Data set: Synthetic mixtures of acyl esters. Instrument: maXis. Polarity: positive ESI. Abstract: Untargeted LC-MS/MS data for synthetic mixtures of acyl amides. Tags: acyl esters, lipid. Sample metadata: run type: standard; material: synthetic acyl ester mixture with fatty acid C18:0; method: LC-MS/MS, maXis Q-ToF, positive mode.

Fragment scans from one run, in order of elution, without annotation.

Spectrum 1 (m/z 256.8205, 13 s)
152.060, 226 | 165.068, 289 | 166.075, 122 | 167.083, 1000 | 168.087, 177 | 221.151, 38 | 254.209, 62 | 255.213, 36

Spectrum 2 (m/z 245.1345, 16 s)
158.098, 35 | 172.112, 79 | 173.112, 23 | 200.142, 27 | 229.182, 22 | 243.120, 67 | 243.191, 27 | 245.135, 1000

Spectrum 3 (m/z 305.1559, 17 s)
151.070, 49 | 158.960, 28 | 167.085, 24 | 171.094, 19 | 212.236, 135 | 213.238, 18 | 231.095, 16 | 233.149, 70 | 303.146, 51 | 303.177, 109 | 305.156, 1000

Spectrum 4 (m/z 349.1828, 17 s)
177.048, 545 | 178.052, 63 | 190.118, 22 | 205.080, 39 | 217.078, 54 | 231.097, 28 | 233.149, 40 | 247.093, 23 | 269.134, 104 | 289.137, 37 | 291.120, 28 | 347.164, 29 | 347.205, 57 | 349.183, 1000

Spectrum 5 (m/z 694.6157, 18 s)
196.864, 141 | 198.859, 117 | 206.894, 105 | 208.890, 87 | 216.923, 130 | 254.821, 160 | 256.819, 247 | 258.818, 113 | 264.852, 90 | 266.848, 109 | 343.220, 293 | 345.235, 81 | 617.549, 1000 | 618.553, 434

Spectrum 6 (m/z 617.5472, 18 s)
177.050, 5 | 196.862, 5 | 256.817, 6 | 293.240, 10 | 321.236, 6 | 343.219, 7 | 345.236, 7 | 347.291, 135 | 348.296, 36 | 511.219, 12 | 575.501, 20 | 576.504, 8 | 615.419, 6 | 617.548, 1000

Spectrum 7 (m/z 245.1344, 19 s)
146.060, 65 | 167.105, 66 | 172.106, 65 | 180.984, 53 | 243.119, 54 | 243.189, 74 | 245.134, 1000

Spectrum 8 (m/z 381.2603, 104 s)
171.061, 289 | 172.068, 68 | 173.079, 91 | 313.176, 57 | 355.219, 53 | 381.261, 1000

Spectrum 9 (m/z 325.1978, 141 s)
152.061, 1000 | 153.068, 961 | 154.070, 82 | 167.084, 247 | 168.057, 207 | 195.080, 128 | 215.024, 363 | 228.093, 302 | 229.099, 340 | 233.036, 943 | 251.046, 971 | 252.045, 156 | 265.101, 90 | 325.198, 365

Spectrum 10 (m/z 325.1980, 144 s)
152.060, 865 | 153.068, 927 | 154.074, 108 | 167.082, 174 | 168.056, 187 | 195.078, 117 | 215.024, 564 | 223.080, 203 | 227.080, 120 | 228.090, 271 | 229.099, 196 | 233.035, 839 | 251.045, 1000 | 325.199, 677

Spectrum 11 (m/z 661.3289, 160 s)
309.201, 68 | 321.123, 68 | 321.240, 1000 | 322.244, 83 | 323.155, 61 | 323.248, 89 | 343.222, 160 | 363.075, 632 | 364.076, 143 | 367.215, 51

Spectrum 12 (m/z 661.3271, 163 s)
309.208, 64 | 319.150, 78 | 319.224, 52 | 321.240, 1000 | 322.244, 292 | 323.215, 82 | 323.253, 70 | 324.221, 65 | 343.221, 91 | 356.221, 46 | 363.073, 637 | 364.079, 120 | 367.243, 94 | 381.085, 48

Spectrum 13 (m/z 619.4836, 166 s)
303.217, 54 | 321.237, 1000 | 322.240, 196 | 339.237, 345 | 340.241, 100 | 393.970, 96 | 413.976, 67 | 455.987, 122 | 475.997, 111 | 477.988, 166 | 540.005, 551 | 541.005, 63 | 558.014, 210 | 603.458, 66

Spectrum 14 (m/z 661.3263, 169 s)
321.240, 1000 | 322.243, 250 | 323.246, 47 | 343.219, 38 | 363.074, 565 | 364.080, 102 | 365.130, 34 | 367.244, 45

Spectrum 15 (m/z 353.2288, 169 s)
152.061, 806 | 165.069, 764 | 166.077, 1000 | 167.081, 340 | 229.040, 417 | 241.098, 276 | 242.108, 621 | 243.054, 305 | 247.051, 923 | 261.064, 499 | 265.062, 411 | 279.078, 279 | 333.145, 263 | 353.224, 621

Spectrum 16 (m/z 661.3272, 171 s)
319.224, 74 | 321.239, 1000 | 322.242, 229 | 323.220, 82 | 323.249, 65 | 343.221, 39 | 363.075, 494 | 364.078, 102 | 381.088, 31

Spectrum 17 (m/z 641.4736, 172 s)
301.139, 144 | 339.221, 32 | 341.093, 1000 | 342.095, 194 | 343.100, 42 | 343.222, 96 | 345.236, 30 | 357.228, 39 | 375.235, 30

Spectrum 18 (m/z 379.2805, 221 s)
187.069, 42 | 265.207, 48 | 267.153, 54 | 293.176, 66 | 311.188, 267 | 323.109, 43 | 329.198, 165 | 335.220, 113 | 337.235, 193 | 339.238, 54 | 377.262, 251 | 377.311, 46 | 379.280, 1000

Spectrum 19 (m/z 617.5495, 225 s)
311.191, 140 | 331.219, 163 | 331.952, 155 | 363.283, 140 | 393.962, 206 | 413.975, 172 | 415.964, 185 | 455.982, 166 | 475.988, 253 | 477.986, 273 | 540.007, 1000 | 558.013, 413 | 615.429, 196 | 617.545, 881

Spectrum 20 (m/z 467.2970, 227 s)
155.067, 150 | 193.081, 44 | 225.044, 46 | 269.134, 812 | 270.137, 86 | 300.061, 52 | 311.187, 46 | 325.195, 69 | 335.217, 194 | 336.220, 60 | 465.251, 49 | 465.314, 53 | 465.353, 59 | 467.298, 1000

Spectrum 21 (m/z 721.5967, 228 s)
279.163, 37 | 331.222, 82 | 347.263, 32 | 363.287, 196 | 364.289, 42 | 379.279, 76 | 381.296, 1000 | 382.300, 160 | 395.278, 101 | 399.327, 62 | 409.289, 70

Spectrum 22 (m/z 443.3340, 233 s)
149.128, 55 | 181.079, 91 | 181.158, 103 | 329.165, 58 | 371.217, 80 | 372.219, 50 | 383.142, 120 | 441.319, 59 | 443.333, 1000

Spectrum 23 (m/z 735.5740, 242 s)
349.271, 89 | 363.288, 545 | 364.288, 172 | 365.289, 41 | 377.261, 72 | 381.261, 465 | 392.354, 41 | 393.296, 80 | 395.277, 1000 | 396.277, 217 | 397.240, 43 | 407.277, 58 | 409.291, 136 | 423.306, 68

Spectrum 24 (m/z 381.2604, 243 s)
183.097, 91 | 201.084, 37 | 221.148, 37 | 293.175, 41 | 311.191, 164 | 325.197, 45 | 329.199, 127 | 381.261, 1000

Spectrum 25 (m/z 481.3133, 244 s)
155.066, 85 | 223.057, 48 | 269.135, 683 | 270.139, 93 | 307.191, 66 | 325.200, 57 | 349.234, 133 | 350.234, 54 | 363.286, 67 | 446.291, 85 | 478.359, 72 | 479.248, 46 | 479.340, 85 | 481.313, 1000

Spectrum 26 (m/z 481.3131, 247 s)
149.128, 31 | 155.068, 58 | 226.052, 35 | 251.123, 29 | 269.135, 810 | 270.138, 47 | 321.206, 32 | 325.200, 32 | 349.234, 172 | 363.285, 29 | 446.288, 31 | 478.359, 32 | 479.343, 83 | 481.314, 1000

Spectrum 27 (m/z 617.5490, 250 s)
284.294, 108 | 285.297, 46 | 347.293, 102 | 363.285, 42 | 413.972, 60 | 415.974, 40 | 455.317, 63 | 455.989, 52 | 475.992, 82 | 477.990, 115 | 540.005, 247 | 558.015, 110 | 615.417, 52 | 617.548, 1000

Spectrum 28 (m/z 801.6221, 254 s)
293.178, 162 | 311.188, 386 | 329.200, 286 | 351.250, 500 | 352.251, 105 | 353.265, 1000 | 354.270, 203 | 381.297, 312 | 409.288, 94 | 459.305, 134 | 463.341, 228 | 465.315, 87 | 465.351, 121 | 471.348, 154

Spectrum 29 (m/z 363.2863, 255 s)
179.065, 25 | 225.042, 24 | 284.294, 46 | 295.208, 47 | 313.219, 32 | 319.220, 23 | 321.240, 50 | 331.230, 52 | 333.240, 28 | 361.268, 113 | 363.287, 1000

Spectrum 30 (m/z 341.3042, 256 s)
147.114, 1000 | 149.131, 884 | 151.109, 222 | 153.125, 260 | 161.132, 671 | 163.145, 778 | 165.124, 274 | 175.146, 552 | 177.163, 287 | 181.156, 291 | 245.226, 644 | 247.243, 386 | 263.235, 488 | 284.292, 223

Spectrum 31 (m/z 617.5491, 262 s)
331.953, 50 | 337.270, 167 | 347.291, 140 | 348.294, 40 | 355.264, 67 | 393.969, 41 | 455.311, 112 | 455.986, 54 | 475.990, 47 | 477.989, 109 | 540.006, 287 | 558.014, 132 | 615.425, 63 | 617.548, 1000

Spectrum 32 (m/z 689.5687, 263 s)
347.254, 181 | 347.305, 109 | 349.269, 195 | 351.252, 188 | 355.263, 486 | 356.264, 132 | 359.292, 170 | 360.298, 109 | 363.287, 1000 | 364.290, 234 | 365.303, 316 | 377.305, 543 | 378.303, 118 | 409.294, 306

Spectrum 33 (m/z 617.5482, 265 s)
325.209, 38 | 337.268, 141 | 347.291, 151 | 353.951, 32 | 355.259, 33 | 363.287, 35 | 393.971, 58 | 455.990, 79 | 475.999, 66 | 477.986, 79 | 540.006, 231 | 558.012, 92 | 615.438, 55 | 617.549, 1000

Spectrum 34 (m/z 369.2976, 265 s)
161.131, 64 | 177.086, 37 | 299.061, 43 | 310.311, 55 | 324.326, 83 | 339.220, 39 | 352.355, 213 | 353.362, 73 | 367.213, 43 | 369.296, 1000

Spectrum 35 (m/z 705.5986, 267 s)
284.294, 65 | 363.286, 1000 | 364.289, 242 | 365.301, 281 | 366.304, 34 | 377.302, 60

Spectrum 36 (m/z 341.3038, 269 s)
147.114, 696 | 149.130, 1000 | 151.110, 265 | 153.125, 352 | 161.130, 592 | 163.146, 687 | 167.141, 264 | 175.147, 329 | 177.162, 331 | 181.158, 237 | 245.225, 628 | 247.242, 585 | 265.251, 333 | 284.293, 360

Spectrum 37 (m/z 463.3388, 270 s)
149.128, 32 | 165.161, 18 | 183.098, 32 | 223.060, 52 | 225.047, 28 | 267.155, 19 | 309.207, 20 | 321.238, 437 | 322.241, 84 | 323.256, 25 | 335.213, 19 | 463.339, 1000

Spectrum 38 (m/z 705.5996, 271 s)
284.294, 69 | 363.286, 1000 | 364.289, 234 | 365.301, 258 | 366.304, 54

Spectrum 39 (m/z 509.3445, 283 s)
179.098, 53 | 197.113, 89 | 284.294, 99 | 325.196, 70 | 335.220, 143 | 336.220, 53 | 353.230, 419 | 354.232, 168 | 432.273, 40 | 474.317, 146 | 475.332, 56 | 506.394, 77 | 507.365, 164 | 509.346, 1000

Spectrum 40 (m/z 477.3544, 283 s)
195.096, 122 | 197.113, 50 | 225.107, 49 | 233.110, 52 | 267.158, 45 | 283.261, 63 | 311.295, 75 | 321.238, 398 | 322.242, 42 | 323.262, 61 | 347.232, 37 | 474.341, 36 | 475.346, 185 | 477.355, 1000

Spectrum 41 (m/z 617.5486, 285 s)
332.292, 18 | 337.235, 25 | 337.272, 88 | 347.293, 129 | 348.294, 22 | 393.967, 25 | 415.972, 22 | 475.990, 29 | 477.989, 68 | 540.005, 143 | 558.015, 51 | 575.501, 29 | 615.446, 32 | 617.548, 1000

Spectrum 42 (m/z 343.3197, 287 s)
149.131, 1000 | 153.126, 510 | 163.146, 958 | 167.142, 324 | 177.162, 522 | 181.158, 347 | 191.177, 315 | 195.172, 240 | 205.193, 180 | 209.189, 181 | 247.240, 875 | 248.243, 171 | 265.252, 753 | 284.293, 636

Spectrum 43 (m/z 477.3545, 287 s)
307.185, 23 | 311.294, 23 | 321.240, 579 | 322.245, 94 | 323.249, 30 | 359.296, 19 | 474.324, 22 | 475.335, 19 | 477.356, 1000

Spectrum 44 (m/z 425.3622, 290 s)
149.131, 183 | 177.087, 221 | 193.085, 211 | 209.079, 254 | 247.242, 216 | 265.251, 480 | 385.236, 202 | 423.200, 226 | 423.307, 1000

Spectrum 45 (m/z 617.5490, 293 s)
331.955, 18 | 337.268, 32 | 347.290, 121 | 348.290, 32 | 393.969, 26 | 415.971, 22 | 455.988, 23 | 475.992, 34 | 477.990, 51 | 540.006, 140 | 558.014, 41 | 575.500, 26 | 615.440, 35 | 617.550, 1000

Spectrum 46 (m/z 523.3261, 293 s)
269.134, 576 | 270.137, 156 | 284.295, 128 | 311.294, 82 | 324.276, 72 | 353.230, 83 | 365.268, 101 | 391.281, 187 | 463.305, 438 | 464.310, 143 | 520.402, 102 | 521.306, 182 | 521.387, 251 | 523.327, 1000

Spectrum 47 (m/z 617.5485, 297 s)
284.293, 39 | 332.291, 38 | 337.270, 110 | 338.341, 41 | 347.291, 161 | 348.300, 37 | 397.311, 28 | 455.987, 26 | 477.989, 31 | 540.003, 77 | 575.503, 26 | 614.443, 27 | 615.451, 47 | 617.548, 1000

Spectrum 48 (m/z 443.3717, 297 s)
149.042, 75 | 159.040, 460 | 160.042, 58 | 167.053, 104 | 207.032, 127 | 223.063, 457 | 225.042, 1000 | 227.018, 57 | 305.246, 119 | 310.308, 369 | 341.021, 83 | 359.027, 168 | 441.297, 701 | 441.348, 95

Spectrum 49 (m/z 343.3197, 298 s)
149.130, 590 | 151.145, 107 | 153.126, 309 | 163.146, 419 | 167.141, 195 | 177.162, 287 | 181.157, 156 | 191.178, 166 | 205.193, 108 | 247.240, 600 | 248.243, 124 | 265.252, 337 | 284.294, 1000 | 285.298, 161

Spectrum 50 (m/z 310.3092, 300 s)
156.136, 57 | 158.152, 30 | 159.110, 31 | 170.151, 45 | 172.168, 31 | 242.241, 30 | 268.300, 29 | 284.296, 55 | 293.283, 32 | 308.294, 79 | 310.310, 1000

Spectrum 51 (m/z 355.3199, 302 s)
147.115, 1000 | 149.130, 411 | 151.109, 230 | 161.130, 670 | 163.146, 450 | 165.124, 243 | 175.146, 393 | 179.143, 209 | 179.178, 231 | 189.162, 292 | 193.157, 168 | 245.226, 847 | 246.229, 167 | 263.236, 458

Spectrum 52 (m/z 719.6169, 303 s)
365.302, 541 | 366.305, 119 | 377.302, 1000 | 378.305, 231 | 379.317, 236 | 380.320, 41

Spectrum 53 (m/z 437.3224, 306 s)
149.129, 55 | 151.112, 28 | 157.119, 29 | 163.146, 32 | 177.163, 63 | 183.098, 98 | 195.135, 32 | 265.252, 61 | 279.232, 31 | 295.225, 47 | 359.293, 150 | 360.300, 70 | 435.308, 150 | 437.324, 1000

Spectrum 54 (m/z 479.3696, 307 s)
149.130, 38 | 163.146, 33 | 197.113, 28 | 267.155, 26 | 281.169, 37 | 321.237, 21 | 323.219, 29 | 323.254, 282 | 324.260, 63 | 359.291, 32 | 360.297, 30 | 441.333, 18 | 477.355, 150 | 479.370, 1000

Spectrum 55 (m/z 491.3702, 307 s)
209.114, 68 | 211.130, 279 | 247.203, 478 | 248.209, 137 | 265.232, 43 | 290.214, 64 | 321.239, 125 | 322.241, 43 | 323.255, 144 | 344.975, 73 | 392.278, 91 | 451.304, 90 | 489.372, 51 | 491.369, 1000

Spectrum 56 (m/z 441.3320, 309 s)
149.129, 94 | 153.125, 82 | 157.120, 181 | 160.073, 69 | 163.145, 61 | 167.140, 66 | 177.162, 71 | 209.077, 64 | 223.092, 65 | 263.236, 62 | 323.274, 300 | 341.280, 102 | 439.338, 279 | 441.333, 1000

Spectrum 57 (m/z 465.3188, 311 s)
167.141, 101 | 195.097, 183 | 209.111, 114 | 211.129, 53 | 225.042, 56 | 251.160, 144 | 263.236, 71 | 299.063, 60 | 309.201, 282 | 310.205, 56 | 321.235, 79 | 335.213, 56 | 463.341, 1000 | 465.322, 933

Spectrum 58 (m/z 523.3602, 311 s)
155.065, 97 | 223.064, 36 | 225.041, 26 | 269.135, 792 | 270.138, 88 | 299.060, 26 | 391.281, 129 | 392.284, 45 | 520.407, 58 | 521.384, 87 | 523.360, 1000

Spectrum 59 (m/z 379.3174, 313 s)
149.024, 71 | 235.096, 49 | 284.299, 56 | 298.309, 47 | 323.155, 75 | 377.268, 126 | 377.301, 214 | 379.319, 1000

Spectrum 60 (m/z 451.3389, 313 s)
197.113, 38 | 203.177, 15 | 221.116, 19 | 239.162, 53 | 247.203, 22 | 253.177, 52 | 295.224, 16 | 312.314, 15 | 323.229, 15 | 359.245, 28 | 448.345, 16 | 449.264, 18 | 449.320, 122 | 451.339, 1000

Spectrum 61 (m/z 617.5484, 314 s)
329.240, 22 | 330.244, 31 | 347.292, 131 | 348.294, 29 | 393.969, 18 | 470.331, 23 | 475.996, 19 | 477.989, 29 | 540.005, 86 | 558.021, 27 | 575.495, 22 | 614.449, 35 | 615.446, 52 | 617.548, 1000

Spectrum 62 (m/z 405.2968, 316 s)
149.130, 84 | 255.125, 53 | 341.239, 64 | 405.298, 1000

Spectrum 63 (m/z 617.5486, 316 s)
330.246, 13 | 347.291, 131 | 348.295, 22 | 393.971, 25 | 415.969, 14 | 455.986, 18 | 470.330, 16 | 475.995, 16 | 477.987, 30 | 540.007, 105 | 558.016, 36 | 614.446, 21 | 615.445, 60 | 617.548, 1000

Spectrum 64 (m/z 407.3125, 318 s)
156.139, 37 | 223.091, 34 | 251.157, 34 | 359.256, 40 | 389.192, 37 | 405.233, 29 | 405.298, 338 | 407.313, 1000

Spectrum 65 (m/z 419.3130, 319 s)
159.115, 41 | 265.246, 47 | 277.211, 38 | 311.293, 92 | 312.301, 38 | 335.209, 36 | 371.228, 66 | 379.279, 46 | 419.313, 1000

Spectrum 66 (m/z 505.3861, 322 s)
225.145, 15 | 311.296, 21 | 321.239, 456 | 322.242, 87 | 323.249, 21 | 391.282, 16 | 505.386, 1000

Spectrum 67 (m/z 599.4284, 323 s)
247.240, 36 | 248.244, 50 | 265.252, 41 | 266.254, 33 | 455.313, 1000 | 456.317, 295 | 457.318, 39 | 469.327, 42 | 473.324, 113 | 474.326, 38 | 599.429, 781

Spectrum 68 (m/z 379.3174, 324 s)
149.025, 34 | 267.119, 35 | 298.272, 64 | 340.322, 66 | 377.302, 156 | 379.318, 1000

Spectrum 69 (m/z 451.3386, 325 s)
149.130, 82 | 161.137, 49 | 177.162, 66 | 183.097, 106 | 221.112, 94 | 247.204, 128 | 290.206, 50 | 323.225, 54 | 359.241, 71 | 368.346, 47 | 448.351, 62 | 449.324, 350 | 451.341, 1000

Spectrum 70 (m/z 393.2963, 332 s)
149.022, 1000 | 150.026, 187 | 159.114, 69 | 355.262, 85 | 391.198, 54 | 391.236, 54 | 393.296, 166

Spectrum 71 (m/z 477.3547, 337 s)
161.131, 74 | 163.146, 123 | 181.155, 69 | 209.113, 95 | 245.223, 173 | 263.236, 74 | 285.288, 70 | 321.240, 157 | 338.340, 252 | 339.344, 97 | 437.290, 74 | 437.324, 85 | 475.352, 92 | 477.354, 1000

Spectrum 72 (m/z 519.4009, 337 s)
195.096, 25 | 223.060, 32 | 225.041, 66 | 239.162, 17 | 251.122, 18 | 281.049, 15 | 299.062, 74 | 300.063, 16 | 321.239, 403 | 322.244, 66 | 323.247, 30 | 405.295, 22 | 517.381, 96 | 519.401, 1000

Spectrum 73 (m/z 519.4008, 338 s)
195.098, 25 | 223.060, 38 | 225.042, 67 | 251.122, 24 | 281.050, 19 | 299.060, 44 | 321.239, 470 | 322.242, 91 | 405.299, 34 | 517.386, 76 | 519.402, 1000

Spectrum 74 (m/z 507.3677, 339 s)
251.126, 128 | 253.141, 65 | 263.241, 67 | 295.188, 119 | 297.284, 59 | 309.202, 71 | 321.241, 56 | 323.221, 206 | 323.255, 1000 | 324.258, 196 | 391.282, 117 | 504.372, 69 | 505.356, 415 | 505.385, 653

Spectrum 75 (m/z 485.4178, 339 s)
149.131, 1000 | 150.134, 127 | 153.126, 74 | 163.145, 73 | 167.142, 729 | 168.145, 88 | 177.161, 110 | 185.152, 220 | 191.179, 47 | 195.173, 38 | 247.242, 198 | 248.240, 39 | 265.252, 184 | 266.253, 78

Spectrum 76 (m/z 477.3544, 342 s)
268.261, 44 | 331.261, 20 | 338.341, 666 | 339.344, 326 | 340.346, 55 | 362.197, 21 | 435.306, 63 | 437.329, 58 | 475.308, 21 | 475.344, 35 | 477.355, 1000

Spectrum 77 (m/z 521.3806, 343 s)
223.063, 333 | 225.044, 352 | 239.159, 118 | 251.125, 146 | 267.154, 113 | 299.061, 390 | 300.060, 134 | 321.239, 140 | 323.252, 112 | 405.297, 281 | 518.383, 128 | 519.373, 935 | 519.398, 1000 | 521.381, 793

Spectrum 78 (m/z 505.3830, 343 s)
225.145, 99 | 251.122, 203 | 280.262, 42 | 297.287, 35 | 321.242, 175 | 322.247, 47 | 391.282, 298 | 392.286, 87 | 393.291, 28 | 435.307, 45 | 465.325, 30 | 503.367, 94 | 503.452, 90 | 505.385, 1000

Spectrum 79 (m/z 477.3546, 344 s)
155.068, 17 | 197.113, 17 | 268.262, 31 | 285.293, 25 | 305.135, 19 | 333.275, 18 | 338.343, 44 | 339.344, 16 | 362.195, 15 | 435.307, 55 | 437.325, 37 | 474.352, 17 | 475.381, 22 | 477.356, 1000

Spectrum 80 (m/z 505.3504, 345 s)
225.146, 32 | 251.125, 179 | 252.128, 23 | 280.262, 64 | 297.288, 62 | 321.239, 152 | 322.245, 27 | 391.281, 238 | 392.286, 67 | 435.312, 16 | 503.341, 21 | 503.378, 35 | 503.455, 30 | 505.351, 1000

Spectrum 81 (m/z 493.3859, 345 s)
163.147, 35 | 183.095, 37 | 197.112, 44 | 211.093, 37 | 245.225, 47 | 263.233, 34 | 321.239, 75 | 451.341, 47 | 491.370, 1000 | 493.386, 985

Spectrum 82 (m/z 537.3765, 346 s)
155.066, 81 | 209.077, 37 | 211.092, 75 | 223.061, 43 | 253.139, 51 | 269.135, 346 | 270.140, 72 | 299.063, 43 | 323.256, 103 | 405.297, 378 | 406.300, 85 | 534.427, 85 | 535.398, 602 | 537.377, 1000

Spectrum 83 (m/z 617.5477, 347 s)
293.244, 11 | 321.257, 7 | 347.291, 126 | 348.296, 36 | 455.993, 9 | 457.983, 7 | 475.994, 10 | 477.988, 15 | 540.007, 42 | 558.015, 16 | 575.501, 21 | 576.507, 12 | 615.456, 10 | 617.548, 1000

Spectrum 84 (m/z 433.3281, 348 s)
179.065, 74 | 209.078, 50 | 415.140, 73 | 416.159, 76 | 431.179, 1000 | 433.326, 402

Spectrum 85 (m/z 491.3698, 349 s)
169.050, 41 | 177.163, 49 | 245.228, 37 | 263.237, 49 | 313.212, 32 | 321.238, 131 | 322.237, 39 | 345.277, 68 | 449.325, 33 | 450.326, 50 | 451.342, 41 | 488.363, 33 | 489.371, 49 | 491.370, 1000

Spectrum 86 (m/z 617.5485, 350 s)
347.292, 124 | 348.298, 37 | 357.279, 9 | 413.974, 10 | 415.969, 10 | 455.980, 11 | 463.352, 9 | 475.991, 20 | 477.990, 28 | 540.007, 72 | 558.020, 26 | 575.498, 23 | 615.485, 12 | 617.548, 1000

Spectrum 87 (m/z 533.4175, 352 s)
149.130, 16 | 209.112, 42 | 235.165, 17 | 241.198, 13 | 253.178, 17 | 267.160, 17 | 269.135, 75 | 281.174, 32 | 321.239, 399 | 322.244, 108 | 323.256, 22 | 405.297, 51 | 531.392, 138 | 533.417, 1000

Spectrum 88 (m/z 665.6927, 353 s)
312.325, 1000 | 313.328, 228 | 354.372, 224 | 355.376, 57

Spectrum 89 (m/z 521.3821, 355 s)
181.080, 48 | 195.099, 94 | 251.124, 241 | 267.155, 139 | 293.208, 62 | 309.201, 72 | 321.239, 132 | 323.255, 721 | 324.259, 207 | 405.296, 258 | 449.323, 51 | 519.310, 57 | 519.368, 850 | 519.400, 1000

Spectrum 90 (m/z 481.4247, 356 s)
163.146, 31 | 169.047, 46 | 197.189, 71 | 268.262, 1000 | 269.266, 193 | 283.262, 35 | 285.289, 703 | 286.292, 172 | 333.276, 66 | 479.371, 141

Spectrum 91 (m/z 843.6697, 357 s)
421.328, 387 | 422.332, 85 | 442.297, 31 | 447.344, 1000 | 448.349, 243 | 449.358, 95 | 465.354, 36
